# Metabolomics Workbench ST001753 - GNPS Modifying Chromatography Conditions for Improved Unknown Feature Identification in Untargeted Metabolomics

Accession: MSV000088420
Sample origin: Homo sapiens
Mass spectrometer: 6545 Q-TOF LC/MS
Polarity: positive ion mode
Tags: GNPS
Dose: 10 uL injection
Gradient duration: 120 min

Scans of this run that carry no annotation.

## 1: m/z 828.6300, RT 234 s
184.0732 ... 1000, 86.0960 ... 120, 769.4885 ... 110, 166.0629 ... 75, 607.7654 ... 74, 645.4830 ... 69, 185.0759 ... 56, 810.6035 ... 55, 228.0778 ... 51, 146.9838 ... 35, 811.6369 ... 31, 685.9200 ... 27, 162.9546 ... 25

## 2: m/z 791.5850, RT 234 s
184.0735 ... 1000, 791.5809 ... 579, 185.0779 ... 193, 104.1075 ... 54, 186.0775 ... 51, 187.0779 ... 38, 86.0966 ... 36, 125.0009 ... 21

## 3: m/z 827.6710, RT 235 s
184.0740 ... 1000, 827.6660 ... 667, 185.0716 ... 67, 809.5853 ... 59, 87.0931 ... 47, 228.0767 ... 34, 151.1484 ... 28

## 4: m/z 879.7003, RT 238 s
879.7006 ... 1000, 184.0724 ... 630, 185.0739 ... 106, 94.0612 ... 57, 139.1420 ... 49, 228.0772 ... 27, 790.5621 ... 22, 138.0900 ... 22, 861.6015 ... 17, 94.0810 ... 13

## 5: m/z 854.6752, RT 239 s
184.0731 ... 1000, 98.9817 ... 33, 228.0808 ... 32, 113.0897 ... 27, 796.6177 ... 22

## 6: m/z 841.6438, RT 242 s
184.0738 ... 1000, 841.6470 ... 955, 783.5743 ... 386, 185.0789 ... 193, 784.5720 ... 118, 782.5700 ... 107, 228.0809 ... 33, 780.2582 ... 24

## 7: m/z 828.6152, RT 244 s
184.0724 ... 1000, 828.6043 ... 569, 769.4718 ... 180, 645.4854 ... 168, 810.5930 ... 129, 86.0958 ... 106, 227.0831 ... 69, 593.6719 ... 56, 623.5116 ... 51, 104.1082 ... 45, 43.0543 ... 44, 186.0759 ... 43, 79.0529 ... 38, 95.0822 ... 35, 810.6512 ... 34, 770.4750 ... 33, 526.3273 ... 33, 146.9793 ... 30, 770.5945 ... 24

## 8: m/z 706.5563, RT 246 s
184.0725 ... 1000, 186.0767 ... 138, 185.0762 ... 133, 98.9828 ... 36

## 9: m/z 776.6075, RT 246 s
184.0718 ... 1000, 776.6089 ... 610, 185.0747 ... 256, 186.0762 ... 77, 114.0630 ... 49, 635.5356 ... 45, 371.1014 ... 42, 391.2701 ... 35, 466.3171 ... 24, 184.1361 ... 20

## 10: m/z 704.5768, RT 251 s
184.0733 ... 1000, 704.5811 ... 216, 185.0766 ... 112, 686.5668 ... 25

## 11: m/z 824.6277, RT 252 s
184.0751 ... 1000, 806.5829 ... 128, 185.0771 ... 122, 86.0961 ... 54, 125.0031 ... 54, 765.4949 ... 51, 104.1078 ... 37, 56.0490 ... 34, 71.0727 ... 22

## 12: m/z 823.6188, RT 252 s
184.0749 ... 1000, 823.6183 ... 861, 185.0802 ... 146, 805.5747 ... 136, 86.0977 ... 61, 104.1085 ... 47, 806.5842 ... 42, 124.9997 ... 40, 196.0745 ... 39, 622.4014 ... 35, 229.1461 ... 33, 184.1322 ... 28, 184.2021 ... 26, 232.1681 ... 24, 98.9784 ... 21

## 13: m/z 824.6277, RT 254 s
184.0719 ... 1000, 824.6279 ... 627, 806.5634 ... 189, 765.4813 ... 104, 185.0734 ... 66, 228.0813 ... 29, 162.9516 ... 24

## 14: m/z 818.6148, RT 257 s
184.0728 ... 1000, 818.6068 ... 843, 760.5796 ... 286, 185.0748 ... 133, 759.5267 ... 104, 760.5333 ... 72, 162.9574 ... 67, 759.3982 ... 45, 761.6022 ... 39, 186.0882 ... 31, 761.5480 ... 26, 677.5540 ... 22

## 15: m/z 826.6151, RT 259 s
184.0749 ... 1000, 808.5846 ... 649, 228.0790 ... 64, 767.4786 ... 55, 95.0949 ... 45, 809.6147 ... 44, 809.5880 ... 42, 602.8203 ... 40, 185.0788 ... 30, 808.6835 ... 25, 104.1023 ... 22

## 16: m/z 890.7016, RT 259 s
104.1074 ... 1000, 890.7061 ... 854, 105.1103 ... 220

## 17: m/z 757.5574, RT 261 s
184.0751 ... 1000, 757.5567 ... 170, 185.0786 ... 34

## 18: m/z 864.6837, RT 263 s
864.6859 ... 1000, 104.1073 ... 865, 184.0725 ... 191, 105.1100 ... 155, 60.0795 ... 72, 806.5718 ... 63, 846.6459 ... 19, 805.5031 ... 17

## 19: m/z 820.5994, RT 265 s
184.0720 ... 1000, 820.5987 ... 656, 162.9478 ... 65, 679.5644 ... 64, 762.5862 ... 63, 761.4359 ... 39, 67.0537 ... 35, 761.5765 ... 21

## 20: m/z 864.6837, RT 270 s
104.1071 ... 1000, 864.6860 ... 667, 184.0738 ... 206, 105.1097 ... 174, 846.6360 ... 37

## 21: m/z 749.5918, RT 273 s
184.0746 ... 1000, 749.5924 ... 717, 185.0777 ... 387, 160.1161 ... 66, 80.9753 ... 64, 191.1785 ... 59, 386.2781 ... 55, 364.2495 ... 49, 187.0806 ... 38, 86.0972 ... 38, 608.5061 ... 36, 385.2751 ... 34, 186.0779 ... 29, 124.9918 ... 25, 279.2739 ... 21, 365.2576 ... 21

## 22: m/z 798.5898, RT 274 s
184.0744 ... 1000, 798.5989 ... 659, 780.5522 ... 354, 185.0782 ... 65, 739.4639 ... 42, 162.9592 ... 26

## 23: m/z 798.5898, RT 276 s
184.0732 ... 1000, 798.5966 ... 605, 780.5535 ... 399, 781.5514 ... 58, 739.4617 ... 49, 185.0759 ... 43, 86.0962 ... 36, 196.0722 ... 21

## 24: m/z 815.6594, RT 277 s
184.0728 ... 1000, 185.0766 ... 99, 124.9977 ... 29, 758.5687 ... 28, 71.0693 ... 20

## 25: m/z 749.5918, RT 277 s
184.0732 ... 1000, 749.5876 ... 806, 185.0761 ... 215, 86.0972 ... 77, 104.1050 ... 47, 87.0988 ... 39, 201.1604 ... 30, 361.2719 ... 29, 280.2765 ... 26, 385.2629 ... 25, 386.2722 ... 24

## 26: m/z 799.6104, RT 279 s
184.0737 ... 1000, 799.5998 ... 319, 781.5571 ... 309, 185.0750 ... 70, 60.0827 ... 31, 86.0954 ... 26, 740.4703 ... 25, 184.1350 ... 22, 781.6718 ... 21

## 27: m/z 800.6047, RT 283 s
184.0740 ... 1000, 800.6044 ... 373, 782.5647 ... 259, 185.0780 ... 89, 186.0747 ... 35, 125.0012 ... 25, 783.5645 ... 22, 780.5480 ... 20

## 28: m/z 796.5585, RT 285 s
184.0743 ... 1000, 737.4516 ... 203, 778.5411 ... 142, 86.0967 ... 67, 45.0343 ... 39, 162.9567 ... 34, 60.0806 ... 32, 655.5684 ... 21

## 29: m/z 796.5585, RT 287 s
184.0727 ... 1000, 737.4533 ... 177, 778.5418 ... 114, 162.9558 ... 105, 86.0967 ... 35, 654.5524 ... 29, 470.1588 ... 29, 655.5594 ... 28, 496.3330 ... 28, 185.0752 ... 25, 779.5659 ... 24

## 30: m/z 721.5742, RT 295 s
184.0732 ... 1000, 721.5710 ... 348, 185.0767 ... 142, 104.1072 ... 39

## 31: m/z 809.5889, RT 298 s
184.0729 ... 1000, 809.5883 ... 968, 185.0751 ... 82, 791.5778 ... 46, 125.0005 ... 30, 750.5139 ... 29, 791.5346 ... 27, 104.1058 ... 23, 86.0960 ... 20

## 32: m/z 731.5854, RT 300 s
184.0729 ... 1000, 185.0763 ... 30

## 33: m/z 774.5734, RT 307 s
184.0735 ... 1000, 756.5547 ... 479, 185.0761 ... 50, 385.2726 ... 25, 757.5525 ... 21

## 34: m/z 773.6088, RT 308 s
184.0730 ... 1000, 185.0765 ... 41, 756.5544 ... 35, 166.0605 ... 22, 86.0955 ... 21

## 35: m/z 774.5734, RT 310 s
184.0729 ... 1000, 756.5532 ... 665, 185.0752 ... 69, 385.2717 ... 25

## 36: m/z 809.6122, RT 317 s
184.0730 ... 1000, 86.0963 ... 37, 185.0761 ... 35, 791.5698 ... 24

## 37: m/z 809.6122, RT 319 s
184.0735 ... 1000, 185.0761 ... 53, 750.5105 ... 21

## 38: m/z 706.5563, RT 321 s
184.0728 ... 1000, 185.0759 ... 111, 186.0785 ... 53

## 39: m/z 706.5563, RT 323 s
184.0741 ... 1000, 185.0779 ... 115, 186.0792 ... 68, 104.1080 ... 21

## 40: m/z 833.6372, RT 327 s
758.5713 ... 1000, 184.0736 ... 382, 758.4464 ... 27, 519.3296 ... 26, 123.0792 ... 22

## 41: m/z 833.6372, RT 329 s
758.5691 ... 1000, 184.0729 ... 416, 833.6466 ... 242, 759.5706 ... 58, 156.8573 ... 33, 185.0788 ... 24, 356.0777 ... 23, 76.0741 ... 21

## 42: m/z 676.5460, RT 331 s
184.0735 ... 1000, 185.0763 ... 222, 676.5462 ... 156, 658.5400 ... 43, 86.0975 ... 39, 60.0810 ... 24, 71.0728 ... 24, 332.1775 ... 22

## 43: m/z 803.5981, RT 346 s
184.0739 ... 1000, 785.5861 ... 766, 803.6036 ... 137, 185.0748 ... 113, 186.0773 ... 38, 76.0768 ... 29, 87.0991 ... 24, 104.1073 ... 23, 184.1363 ... 22

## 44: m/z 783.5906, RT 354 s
184.0730 ... 1000, 185.0748 ... 75

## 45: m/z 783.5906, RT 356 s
184.0724 ... 1000, 185.0745 ... 64

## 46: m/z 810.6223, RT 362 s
184.0735 ... 1000, 185.0762 ... 43, 337.2733 ... 27, 751.5919 ... 20

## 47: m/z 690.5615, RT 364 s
184.0735 ... 1000, 185.0760 ... 198, 690.5626 ... 154

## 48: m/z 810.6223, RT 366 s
184.0737 ... 1000, 185.0778 ... 74, 474.3738 ... 25, 86.0964 ... 22, 104.1072 ... 20, 109.1021 ... 20

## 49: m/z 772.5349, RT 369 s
772.5273 ... 1000, 184.0737 ... 826, 754.5378 ... 317, 385.2729 ... 293, 729.4802 ... 152, 86.0973 ... 107, 388.2526 ... 96, 120.9659 ... 70, 631.5059 ... 64, 269.1883 ... 56, 164.0059 ... 54, 233.1764 ... 40, 728.0875 ... 38, 243.2068 ... 38, 303.2719 ... 37, 754.4686 ... 36, 509.2487 ... 35, 91.0533 ... 32, 69.0316 ... 30, 107.0842 ... 28, 511.3524 ... 24, 163.9856 ... 23

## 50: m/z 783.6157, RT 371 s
184.0738 ... 1000, 185.0769 ... 95, 364.2841 ... 32, 104.1082 ... 24, 124.9987 ... 22, 642.5912 ... 21

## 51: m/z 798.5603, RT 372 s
184.0732 ... 1000, 798.5572 ... 695, 780.5536 ... 271, 755.4962 ... 48, 657.5798 ... 34, 77.0804 ... 34, 185.0769 ... 31, 657.5234 ... 30, 184.1297 ... 24

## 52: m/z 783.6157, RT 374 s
184.0733 ... 1000, 185.0757 ... 92, 642.5838 ... 45, 46.9685 ... 20, 363.2838 ... 20

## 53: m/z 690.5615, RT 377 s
184.0730 ... 1000, 690.5640 ... 174, 185.0763 ... 163, 86.0968 ... 75

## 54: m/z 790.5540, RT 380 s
184.0732 ... 1000, 790.5567 ... 636, 649.5217 ... 225, 772.5463 ... 170, 185.0763 ... 102, 87.0442 ... 33, 59.0499 ... 26, 161.9628 ... 26, 605.5448 ... 25, 186.0772 ... 25, 86.0963 ... 24, 649.4143 ... 22, 430.2792 ... 21, 436.1208 ... 20, 283.2656 ... 20

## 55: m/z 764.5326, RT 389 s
623.5022 ... 1000, 387.2902 ... 208, 764.5279 ... 159, 184.0720 ... 120, 81.0701 ... 87, 361.2680 ... 65, 378.2770 ... 63, 624.5067 ... 51, 57.0700 ... 44, 118.0794 ... 36, 44.0493 ... 33, 337.2725 ... 28, 313.2775 ... 23, 236.2277 ... 22, 117.0695 ... 21

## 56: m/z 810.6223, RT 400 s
184.0735 ... 1000, 185.0748 ... 53, 751.5784 ... 36, 104.1069 ... 24, 101.0594 ... 22

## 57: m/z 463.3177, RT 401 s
463.3140 ... 1000, 149.0240 ... 528, 148.0994 ... 521, 145.0567 ... 510, 284.1865 ... 491, 157.0993 ... 337, 446.3553 ... 325, 111.1145 ... 293, 148.1148 ... 191, 149.0898 ... 31, 284.2644 ... 31, 284.2526 ... 31, 184.1423 ... 31, 148.1454 ... 26, 149.0686 ... 26, 378.1959 ... 22

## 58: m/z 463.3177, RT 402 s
179.0677 ... 1000, 184.0721 ... 460, 445.2108 ... 161, 179.1293 ... 40, 203.0600 ... 32, 396.4396 ... 32

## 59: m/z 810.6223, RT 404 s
184.0730 ... 1000, 185.0779 ... 30

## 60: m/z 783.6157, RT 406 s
184.0740 ... 1000, 185.0769 ... 35, 337.2777 ... 33, 149.1330 ... 32, 642.5840 ... 28, 432.3900 ... 26, 86.0915 ... 25
